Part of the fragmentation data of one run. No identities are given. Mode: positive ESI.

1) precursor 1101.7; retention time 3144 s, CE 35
665.3 1.00
647.3 0.29
1083.7 0.28
1043.4 0.20
485.3 0.16
607.3 0.10
486.2 0.07
892.4 0.06
970.6 0.06
504.3 0.06
891.4 0.06
339.2 0.05

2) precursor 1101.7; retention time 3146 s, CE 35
665.3 1.00
647.3 0.28
1083.6 0.26
485.3 0.18
1043.4 0.17
607.3 0.12
486.3 0.07
892.5 0.06
891.4 0.06
970.5 0.06
339.2 0.06

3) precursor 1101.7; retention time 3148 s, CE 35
665.3 1.00
1083.5 0.31
647.4 0.30
1043.4 0.16
485.3 0.16
607.3 0.10
891.4 0.07
486.3 0.06
892.4 0.06
339.3 0.06
970.5 0.05
988.5 0.04

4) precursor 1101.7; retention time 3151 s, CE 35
665.3 1.00
647.2 0.27
1083.7 0.24
1043.4 0.15
485.3 0.15
486.3 0.10
607.2 0.10
891.5 0.07
892.4 0.06
988.3 0.05
339.3 0.05
357.2 0.05
859.2 0.04

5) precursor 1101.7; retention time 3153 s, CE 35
665.3 1.00
647.3 0.29
1083.6 0.28
1043.4 0.19
485.4 0.19
607.4 0.09
891.5 0.07
486.4 0.07
504.2 0.06
970.5 0.06
339.2 0.06
892.5 0.05

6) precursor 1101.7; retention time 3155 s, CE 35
665.3 1.00
1083.7 0.29
647.3 0.29
1043.5 0.24
485.4 0.19
607.3 0.11
486.2 0.08
891.4 0.07
892.4 0.07
339.3 0.05
970.5 0.05
504.3 0.05
988.6 0.04

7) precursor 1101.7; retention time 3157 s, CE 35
665.3 1.00
647.3 0.30
1083.7 0.29
485.3 0.19
1043.4 0.18
607.3 0.10
486.4 0.08
891.4 0.07
970.6 0.06
892.3 0.06
339.2 0.05
504.3 0.04
988.4 0.04

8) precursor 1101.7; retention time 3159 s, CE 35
665.3 1.00
1083.7 0.28
647.3 0.27
1043.4 0.19
485.3 0.18
607.4 0.10
892.4 0.08
486.2 0.08
891.4 0.07
988.5 0.05
339.3 0.05
970.4 0.05
504.3 0.04

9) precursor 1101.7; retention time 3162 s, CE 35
665.3 1.00
647.3 0.31
1083.6 0.28
1043.4 0.21
485.3 0.17
607.3 0.10
892.4 0.07
486.2 0.06
339.3 0.06
891.4 0.05
504.3 0.05
970.5 0.05

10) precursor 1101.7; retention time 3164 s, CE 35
665.3 1.00
1083.6 0.32
647.3 0.29
485.3 0.18
1043.5 0.17
607.4 0.10
486.3 0.09
892.4 0.07
339.3 0.07
970.5 0.07
988.4 0.05
891.4 0.05
745.3 0.04

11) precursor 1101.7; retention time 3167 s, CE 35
665.3 1.00
647.3 0.29
1083.6 0.29
485.3 0.18
1043.5 0.16
607.3 0.10
486.3 0.08
892.4 0.07
891.5 0.07
339.2 0.07
504.3 0.04
514.2 0.04

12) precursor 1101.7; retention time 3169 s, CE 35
665.3 1.00
1083.7 0.29
647.3 0.26
1043.4 0.20
485.3 0.17
607.4 0.10
486.3 0.09
891.4 0.07
892.4 0.06
339.3 0.05
504.3 0.05
988.6 0.04

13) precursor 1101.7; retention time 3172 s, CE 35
665.3 1.00
1083.6 0.31
647.3 0.29
485.3 0.18
1043.4 0.18
607.3 0.10
486.3 0.09
891.4 0.07
892.5 0.07
339.3 0.07
970.5 0.06
504.3 0.05
632.4 0.04

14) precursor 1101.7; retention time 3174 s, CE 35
665.3 1.00
647.3 0.28
1083.6 0.28
485.3 0.18
1043.4 0.17
607.3 0.10
486.3 0.08
892.4 0.08
339.1 0.06
891.4 0.05
970.4 0.05
504.3 0.04

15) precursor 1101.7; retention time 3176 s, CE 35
665.3 1.00
1083.6 0.33
647.3 0.32
485.3 0.18
1043.4 0.17
607.3 0.11
486.3 0.08
891.4 0.07
339.3 0.05
892.4 0.05
988.5 0.04
504.3 0.04

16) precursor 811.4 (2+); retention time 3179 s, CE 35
736.6 1.00
680.2 0.51
1164.5 0.16
666.2 0.13
737.5 0.13
722.7 0.13
788.6 0.11
1165.6 0.10
787.9 0.10
1065.5 0.07
681.0 0.07
793.2 0.07
1221.6 0.06
801.8 0.06
1222.6 0.05
727.7 0.04

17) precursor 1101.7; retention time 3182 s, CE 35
665.3 1.00
1083.6 0.25
647.4 0.24
1043.4 0.22
485.3 0.13
607.4 0.11
486.3 0.10
891.4 0.07
504.3 0.05
892.4 0.04
339.2 0.04

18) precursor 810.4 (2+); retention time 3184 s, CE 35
736.5 1.00
680.0 0.59
1164.5 0.21
788.1 0.16
666.0 0.16
722.6 0.16
1221.5 0.11
1065.5 0.10
793.1 0.09
1165.6 0.08
727.8 0.06
994.5 0.04
1222.7 0.04

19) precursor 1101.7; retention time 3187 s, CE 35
665.3 1.00
1083.7 0.34
647.4 0.29
1043.4 0.21
485.3 0.17
607.3 0.12
486.3 0.09
891.5 0.07
339.2 0.06
892.5 0.05
632.4 0.05
988.5 0.04
1073.6 0.04

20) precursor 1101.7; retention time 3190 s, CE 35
665.4 1.00
1083.6 0.32
647.4 0.30
1043.5 0.16
485.2 0.14
607.3 0.11
486.2 0.10
892.4 0.07
339.2 0.05
891.3 0.05
504.3 0.05

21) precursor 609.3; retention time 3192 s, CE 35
448.3 1.00
397.2 0.83
577.3 0.19
436.2 0.15
365.2 0.12
195.1 0.12
368.3 0.08
236.2 0.05

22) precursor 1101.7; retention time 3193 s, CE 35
665.3 1.00
647.3 0.35
1083.6 0.25
1043.5 0.23
485.3 0.16
607.4 0.11
486.3 0.09
891.6 0.09
339.2 0.08
970.5 0.06
988.5 0.06
892.5 0.05

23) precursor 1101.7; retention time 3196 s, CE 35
665.4 1.00
647.2 0.33
1083.6 0.25
1043.4 0.22
485.4 0.20
664.8 0.11
607.2 0.09
339.1 0.07
486.3 0.07
891.4 0.06
892.3 0.06
970.5 0.05
745.4 0.04
514.2 0.04

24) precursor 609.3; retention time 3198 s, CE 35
448.2 1.00
397.3 0.71
577.3 0.18
396.5 0.17
436.2 0.14
195.1 0.11
365.3 0.10
368.2 0.09
395.3 0.07
236.1 0.07

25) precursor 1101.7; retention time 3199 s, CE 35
665.4 1.00
1083.6 0.27
647.3 0.24
1043.4 0.21
485.4 0.18
607.4 0.09
486.3 0.07
970.5 0.07
892.4 0.06

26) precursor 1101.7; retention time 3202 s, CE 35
665.3 1.00
1083.7 0.26
647.3 0.23
1043.4 0.16
485.3 0.16
607.3 0.12
486.3 0.09
970.6 0.06
339.3 0.06
892.6 0.06
891.6 0.06
504.3 0.05
875.3 0.04
514.3 0.04
632.3 0.04

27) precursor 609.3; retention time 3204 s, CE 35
448.2 1.00
397.3 0.79
577.3 0.21
436.2 0.14
396.4 0.13
195.1 0.13
365.2 0.11
368.2 0.09
236.2 0.07
395.3 0.04

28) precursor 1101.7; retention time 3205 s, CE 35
665.3 1.00
647.3 0.29
1083.5 0.27
1043.5 0.19
485.3 0.14
486.3 0.09
607.3 0.08
892.4 0.06
891.5 0.05

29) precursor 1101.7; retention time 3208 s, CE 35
665.3 1.00
647.3 0.32
1083.6 0.30
1043.4 0.21
485.3 0.19
607.3 0.10
486.3 0.10
891.4 0.07
339.2 0.06
988.5 0.06
892.3 0.06
632.3 0.05
970.4 0.04

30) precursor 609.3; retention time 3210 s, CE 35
448.2 1.00
397.3 0.80
577.3 0.20
436.2 0.13
195.1 0.11
365.2 0.11
368.2 0.10
396.2 0.07
236.2 0.05

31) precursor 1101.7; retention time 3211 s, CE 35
665.3 1.00
647.3 0.29
1083.6 0.26
1043.4 0.22
485.2 0.16
607.3 0.09
486.2 0.08
339.1 0.06
891.4 0.06
892.5 0.05
970.5 0.04

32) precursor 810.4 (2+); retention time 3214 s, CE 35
736.5 1.00
680.0 0.53
1164.5 0.21
788.1 0.20
722.6 0.15
666.0 0.15
1221.6 0.10
793.2 0.09
1065.4 0.09
1165.6 0.07
727.7 0.06
994.5 0.05
1222.6 0.04

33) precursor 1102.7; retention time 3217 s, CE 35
666.3 1.00
665.3 0.65
1084.6 0.45
648.4 0.26
1044.4 0.23
486.4 0.19
647.3 0.14
485.4 0.11
339.3 0.07
607.4 0.07
608.3 0.06
487.2 0.06
892.6 0.05
746.4 0.05
391.4 0.04
971.5 0.04
536.5 0.04

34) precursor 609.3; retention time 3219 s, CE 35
448.2 1.00
397.3 0.70
577.3 0.19
396.4 0.17
436.2 0.13
195.1 0.12
365.3 0.10
368.3 0.09
236.2 0.06
395.2 0.05

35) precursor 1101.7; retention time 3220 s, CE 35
665.3 1.00
647.3 0.30
1083.6 0.25
1043.4 0.17
485.3 0.16
607.2 0.12
486.3 0.07
891.4 0.06
339.0 0.06
970.5 0.05
892.4 0.04
632.4 0.04
391.4 0.04

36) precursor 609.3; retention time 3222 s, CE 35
448.2 1.00
397.3 0.70
577.3 0.20
396.4 0.16
436.2 0.13
195.1 0.11
365.3 0.09
368.2 0.08
236.1 0.06
395.2 0.06

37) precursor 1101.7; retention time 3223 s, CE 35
665.3 1.00
647.3 0.25
1083.6 0.23
1043.4 0.17
485.3 0.17
486.4 0.10
607.3 0.08
339.2 0.06
892.4 0.06
891.5 0.05
745.4 0.05
970.7 0.04

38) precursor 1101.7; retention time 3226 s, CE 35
665.3 1.00
647.3 0.39
1083.7 0.30
485.3 0.17
1043.4 0.15
892.3 0.10
486.2 0.09
607.3 0.08
891.4 0.07
970.4 0.06
504.2 0.05
339.3 0.05
632.3 0.04

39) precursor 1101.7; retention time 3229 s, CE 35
665.4 1.00
1083.5 0.29
647.3 0.23
1043.5 0.19
485.3 0.16
607.4 0.13
892.5 0.07
339.2 0.06
486.3 0.06
970.6 0.05
891.3 0.05
632.4 0.04

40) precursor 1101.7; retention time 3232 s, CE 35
665.3 1.00
647.3 0.28
1083.6 0.27
1043.4 0.20
485.3 0.19
607.4 0.12
892.4 0.08
486.3 0.08
339.3 0.06
891.4 0.05
970.6 0.04
504.2 0.04

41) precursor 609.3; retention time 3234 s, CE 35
448.2 1.00
397.3 0.77
577.3 0.21
436.2 0.14
365.2 0.11
195.2 0.11
396.6 0.09
368.3 0.09
236.2 0.06

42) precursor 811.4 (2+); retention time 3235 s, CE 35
736.7 1.00
680.2 0.67
737.5 0.32
788.3 0.22
1165.5 0.20
722.9 0.18
666.3 0.16
1164.6 0.13
794.0 0.12
681.1 0.12
793.3 0.08
1166.6 0.07
1066.5 0.07
1222.5 0.07
728.1 0.06
789.1 0.06
1221.5 0.05
1065.5 0.05

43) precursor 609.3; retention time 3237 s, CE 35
448.2 1.00
397.3 0.80
577.3 0.21
195.1 0.13
436.2 0.13
365.1 0.11
368.2 0.09
396.3 0.06
236.2 0.06

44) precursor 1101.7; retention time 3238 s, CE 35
665.3 1.00
647.3 0.29
1083.7 0.21
1043.4 0.19
485.3 0.14
607.3 0.12
486.3 0.08
891.5 0.07
339.2 0.06
988.4 0.05
892.4 0.05
504.2 0.04
632.4 0.04
598.4 0.04
745.4 0.04

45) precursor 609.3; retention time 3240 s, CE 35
448.2 1.00
397.3 0.74
577.3 0.21
195.0 0.13
436.2 0.12
365.3 0.11
368.2 0.09
396.4 0.07
236.2 0.06

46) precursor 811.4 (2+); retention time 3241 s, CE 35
736.7 1.00
680.2 0.47
737.5 0.25
788.6 0.19
666.2 0.17
1165.5 0.15
1164.6 0.14
681.0 0.14
722.8 0.12
793.2 0.08
802.0 0.07
1066.5 0.07
1222.6 0.06
794.1 0.06
1065.5 0.05
728.5 0.05
727.8 0.05
1221.6 0.05
1166.5 0.05
787.9 0.04

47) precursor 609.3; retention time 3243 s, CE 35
448.2 1.00
397.3 0.76
577.3 0.18
195.2 0.13
436.2 0.13
396.5 0.13
365.2 0.12
368.2 0.10
236.1 0.06
395.3 0.05

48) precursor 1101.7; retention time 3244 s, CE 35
665.3 1.00
1083.7 0.27
647.2 0.23
1043.4 0.17
485.3 0.17
486.2 0.08
339.3 0.07
892.3 0.07
607.4 0.05
504.3 0.05
988.5 0.05
632.4 0.04

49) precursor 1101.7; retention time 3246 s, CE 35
665.3 1.00
1083.7 0.34
647.3 0.33
1043.4 0.18
485.4 0.14
607.2 0.12
892.4 0.09
486.3 0.07
598.3 0.06
891.4 0.05
339.3 0.05
745.3 0.05
504.3 0.04

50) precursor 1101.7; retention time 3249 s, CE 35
665.3 1.00
1083.6 0.29
647.4 0.28
1043.3 0.18
485.3 0.15
607.4 0.10
486.4 0.07
970.6 0.06
339.1 0.06

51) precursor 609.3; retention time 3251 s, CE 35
448.2 1.00
397.3 0.75
577.4 0.22
436.3 0.14
195.1 0.12
365.2 0.11
396.5 0.11
368.3 0.10
236.2 0.06

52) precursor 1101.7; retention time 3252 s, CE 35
665.2 1.00
647.3 0.28
1043.4 0.28
1083.7 0.27
485.2 0.16
486.3 0.11
607.3 0.11
891.4 0.09
892.5 0.07
339.2 0.06
988.6 0.05
536.3 0.05

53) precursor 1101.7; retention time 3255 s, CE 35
665.2 1.00
647.3 0.30
1083.7 0.27
1043.4 0.22
485.3 0.16
607.2 0.10
486.3 0.07
339.2 0.07
891.5 0.07
514.4 0.06
536.4 0.05
970.3 0.05
892.4 0.04

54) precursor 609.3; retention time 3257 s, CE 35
448.3 1.00
397.3 0.78
577.3 0.21
436.2 0.12
195.1 0.12
396.4 0.10
365.2 0.10
368.3 0.09
236.2 0.06

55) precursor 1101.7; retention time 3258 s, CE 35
665.4 1.00
647.2 0.27
1083.6 0.21
485.3 0.18
1043.5 0.14
486.2 0.11
607.4 0.10
891.4 0.08
892.4 0.06
339.2 0.05
504.3 0.04

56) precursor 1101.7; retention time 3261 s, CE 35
665.2 1.00
1083.6 0.31
647.3 0.27
1043.5 0.21
485.4 0.20
891.6 0.09
607.2 0.08
486.4 0.07
632.4 0.06
970.4 0.06
988.5 0.04
391.3 0.04

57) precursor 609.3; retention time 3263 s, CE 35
448.3 1.00
397.2 0.95
577.3 0.18
436.1 0.16
195.1 0.14
368.2 0.14
365.2 0.13
236.3 0.07

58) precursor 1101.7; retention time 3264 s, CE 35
665.2 1.00
1083.7 0.29
647.4 0.25
1043.5 0.19
485.3 0.18
607.2 0.10
891.3 0.09
486.2 0.07
892.5 0.06
988.3 0.05
745.3 0.05
504.3 0.05
834.2 0.05
598.4 0.04
632.5 0.04

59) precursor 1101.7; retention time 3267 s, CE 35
665.3 1.00
647.3 0.23
1083.7 0.23
1043.4 0.20
485.3 0.15
607.2 0.12
892.5 0.07
891.5 0.06
504.3 0.05
339.1 0.05

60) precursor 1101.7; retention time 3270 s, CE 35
665.3 1.00
1083.6 0.32
647.3 0.26
1043.5 0.21
485.3 0.13
607.4 0.10
486.2 0.09
892.4 0.08
339.2 0.07
745.3 0.05
970.4 0.04
988.5 0.04
504.3 0.04

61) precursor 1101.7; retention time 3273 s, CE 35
665.3 1.00
1083.6 0.30
647.3 0.27
1043.5 0.21
485.3 0.15
486.3 0.14
607.4 0.11
891.4 0.10
970.3 0.07
504.2 0.07
339.2 0.06
892.4 0.05

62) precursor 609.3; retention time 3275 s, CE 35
448.2 1.00
397.4 0.83
577.3 0.21
195.2 0.13
436.3 0.13
365.3 0.10
368.3 0.08
396.6 0.06
236.2 0.04

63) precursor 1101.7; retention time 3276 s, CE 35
665.3 1.00
1083.6 0.29
647.3 0.29
485.4 0.18
1043.3 0.18
607.3 0.11
891.3 0.09
486.4 0.08
339.3 0.06
892.5 0.06
988.5 0.06
632.3 0.05
514.3 0.05
745.2 0.05
970.4 0.04
504.4 0.04

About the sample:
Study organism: Jatropha curcas
Instrument: LTQ-FT (Thermo Fisher Scientific)
Sample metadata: isolate: KDRI2022_MSR1_SSP003; organism: Jatropha curcas; tissue: leaf
Dataset: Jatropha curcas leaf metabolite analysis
